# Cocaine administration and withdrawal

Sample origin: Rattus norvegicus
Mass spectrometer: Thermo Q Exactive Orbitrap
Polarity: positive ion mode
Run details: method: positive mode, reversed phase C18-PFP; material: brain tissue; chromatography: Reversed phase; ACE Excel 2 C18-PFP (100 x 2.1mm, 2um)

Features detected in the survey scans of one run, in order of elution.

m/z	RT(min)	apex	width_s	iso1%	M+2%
315.8	6.02	3.6e4	5	-	-
192.1	6.02	3.6e4	33	-	-
191.2	6.02	3.4e4	17	-	-
249.0	6.02	3.0e4	6	-	-
578.3	6.02	2.9e4	6	-	-
537.9	6.02	2.8e4	4	-	-
531.7	6.02	2.6e4	3	-	-
262.9	6.03	8.9e4	3	-	-
251.1	6.03	7.9e4	16	-	-
897.5	6.03	6.9e4	15	-	-
286.7	6.03	5.7e4	4	-	-
356.7	6.03	4.3e4	2	-	-
273.0	6.03	4.2e4	6	-	-
290.0	6.03	3.7e4	2	-	-
424.4	6.03	3.7e4	4	-	-
354.6	6.03	3.6e4	4	-	-
231.0	6.03	3.5e4	5	-	-
661.4	6.03	3.3e4	5	-	-
425.1	6.03	3.1e4	5	-	-
550.2	6.03	3.1e4	4	-	-
357.9	6.03	3.1e4	2	-	-
296.2	6.03	3.1e4	16	-	-
388.0	6.03	3.0e4	13	-	-
415.0	6.03	3.0e4	3	-	-
486.2	6.03	3.0e4	9	-	-
468.1	6.03	2.9e4	8	-	-
527.4	6.03	2.9e4	9	-	-
432.6	6.03	2.9e4	3	-	-
380.4	6.03	2.8e4	2	-	-
385.0	6.03	2.8e4	7	-	-
311.0	6.03	2.8e4	7	-	-
302.0	6.03	2.7e4	3	-	-
530.4	6.03	2.7e4	2	-	-
358.8	6.03	2.6e4	4	-	-
850.6	6.03	2.6e4	4	83	-
281.7	6.03	5.2e4	2	-	-
322.7	6.03	4.1e4	4	-	-
605.4	6.04	3.0e4	14	-	-
297.1	6.04	2.8e4	13	-	-
232.1	6.04	2.7e4	22	-	-
380.7	6.04	2.7e4	3	-	-
643.2	6.06	3.3e4	12	-	-
195.2	6.06	3.0e4	3	-	-
592.3	6.07	3.8e4	12	-	-
896.5	6.08	1.2e5	15	-	-
641.2	6.08	7.9e4	11	-	-
691.1	6.08	7.8e4	16	-	-
412.9	6.08	7.5e4	4	-	-
606.4	6.08	4.9e4	14	-	-
564.6	6.08	4.0e4	6	-	-
686.3	6.08	3.8e4	13	70	-
436.5	6.08	3.2e4	7	-	-
756.1	6.08	2.7e4	6	-	-
698.0	6.08	2.6e4	10	-	-
642.1	6.08	8.5e4	9	-	-
610.3	6.08	7.3e4	15	-	-
637.3	6.08	6.7e4	11	52	-
568.6	6.08	4.0e4	4	-	-
639.3	6.08	3.5e4	4	-	-
404.4	6.08	3.2e4	3	-	-
393.0	6.08	3.1e4	9	-	-
402.1	6.08	2.9e4	7	-	-
663.3	6.08	2.6e4	12	-	-
874.5	6.09	8.4e4	13	32	25
871.8	6.09	7.1e4	5	-	-
658.2	6.09	4.9e4	5	64	-
414.9	6.09	4.1e4	3	-	-
820.4	6.09	3.4e4	6	-	-
262.1	6.09	2.8e4	28	-	-
489.3	6.09	2.7e4	3	-	-
590.6	6.09	2.6e4	4	-	-
609.4	6.10	7.8e4	16	-	-
898.5	6.10	3.9e4	11	-	-
401.2	6.10	2.8e4	6	-	-
591.3	6.11	4.1e4	17	-	-
338.4	6.12	8.3e4	3	29	-
355.0	6.12	2.9e4	4	-	-
101.2	6.13	9.9e4	19	-	-
268.2	6.13	6.9e4	3	-	-
635.6	6.14	5.0e4	5	-	-
234.0	6.14	4.8e4	26	-	-
593.3	6.14	3.0e4	10	-	-
328.2	6.14	2.8e4	3	-	-
284.9	6.14	2.7e4	14	-	-
314.2	6.15	1.2e5	4	-	-
288.2	6.15	1.1e5	6	-	-
104.2	6.15	7.4e4	4	-	-
411.6	6.15	4.0e4	4	-	-
388.3	6.15	3.3e4	8	-	-
422.4	6.15	3.1e4	6	-	-
312.8	6.15	3.0e4	3	-	-
716.7	6.15	2.6e4	6	-	-
700.3	6.15	3.4e4	5	-	-
423.1	6.16	6.0e4	5	-	-
668.2	6.16	5.9e4	13	-	-
260.3	6.16	2.8e4	8	-	-
282.0	6.17	6.4e4	4	-	-
274.9	6.17	3.8e4	4	-	-
376.1	6.17	3.5e4	14	-	-
665.4	6.18	9.7e4	5	-	-
922.5	6.18	6.2e4	13	64	-
639.4	6.18	3.5e4	3	-	-
871.9	6.19	7.2e4	4	-	-
314.6	6.19	6.3e4	5	-	-
300.6	6.20	7.2e4	9	30	-
640.0	6.20	1.1e5	5	-	-
268.1	6.20	5.8e4	8	-	-
634.2	6.20	3.4e4	9	-	-
287.0	6.20	2.9e4	17	-	-
155.1	6.21	1.1e5	10	-	-
689.3	6.21	3.5e4	8	-	-
237.1	6.21	3.5e4	22	-	-
924.5	6.21	3.1e4	14	-	-
368.6	6.21	3.1e4	4	-	-
269.9	6.21	3.0e4	19	-	-
219.0	6.21	3.0e4	29	-	-
288.8	6.22	7.9e4	8	-	-
233.1	6.22	3.0e4	19	-	-
141.1	6.23	8.5e4	10	-	-
299.7	6.23	5.4e4	4	-	-
283.9	6.23	3.1e4	11	-	-
423.1	6.24	5.8e4	2	44	-
218.1	6.24	4.4e4	17	-	-
297.3	6.24	3.6e4	4	-	-
266.0	6.24	3.4e4	8	-	-
212.0	6.24	1.0e5	6	-	-
300.1	6.24	5.9e4	14	-	-
279.0	6.24	3.9e4	21	-	-
253.1	6.25	3.4e4	19	-	-
88.2	6.25	3.2e4	21	-	-
291.0	6.25	3.0e4	5	-	-
174.1	6.26	7.1e4	4	-	-
105.1	6.26	5.6e4	7	-	-
286.5	6.26	3.8e4	8	-	-
296.9	6.26	3.6e4	8	-	-
277.0	6.26	3.5e4	3	-	-
292.9	6.26	3.0e4	13	-	-
227.0	6.26	3.0e4	20	-	-
318.8	6.26	2.9e4	8	-	-
319.9	6.26	2.7e4	7	-	-
504.9	6.26	2.7e4	9	-	-
390.3	6.26	2.6e4	5	-	-
325.2	6.26	2.6e4	2	-	-
305.9	6.26	3.7e4	2	-	-
221.1	6.26	3.3e4	14	-	-
312.7	6.26	2.9e4	5	-	-
301.0	6.26	2.8e4	11	-	-
236.1	6.26	2.7e4	16	-	-
297.8	6.27	3.1e4	12	-	-
259.8	6.27	3.0e4	28	-	-
524.2	6.27	2.9e4	4	-	-
220.1	6.28	4.3e4	16	-	-
281.0	6.28	4.2e4	14	-	-
123.2	6.28	3.8e4	13	-	-
225.0	6.28	3.2e4	19	-	-
311.5	6.28	3.0e4	4	-	-
223.9	6.29	6.1e4	17	-	-
295.8	6.29	4.8e4	6	-	-
272.0	6.29	3.0e4	17	-	-
246.0	6.29	2.9e4	9	-	-
320.7	6.29	2.9e4	2	-	-
252.1	6.29	2.8e4	13	-	-
303.8	6.29	2.6e4	5	-	-
294.9	6.30	8.5e4	5	-	-
298.9	6.30	2.7e4	13	-	-
250.0	6.30	2.6e4	17	-	-
308.9	6.31	3.7e4	15	-	-
216.2	6.32	3.5e4	29	-	-
309.8	6.32	3.3e4	17	-	-
280.0	6.32	3.2e4	16	-	-
329.8	6.33	3.4e4	4	-	-
84.2	6.33	2.7e4	14	-	-
293.9	6.35	2.8e4	15	-	-
193.2	6.40	5.9e4	18	-	-
210.8	6.43	8.0e4	26	-	-
95.5	6.46	5.5e4	6	-	-
209.2	6.50	8.4e4	25	-	-
96.1	6.52	8.9e4	7	-	-
212.0	6.52	3.2e4	12	-	-
179.1	6.56	4.3e4	44	-	-
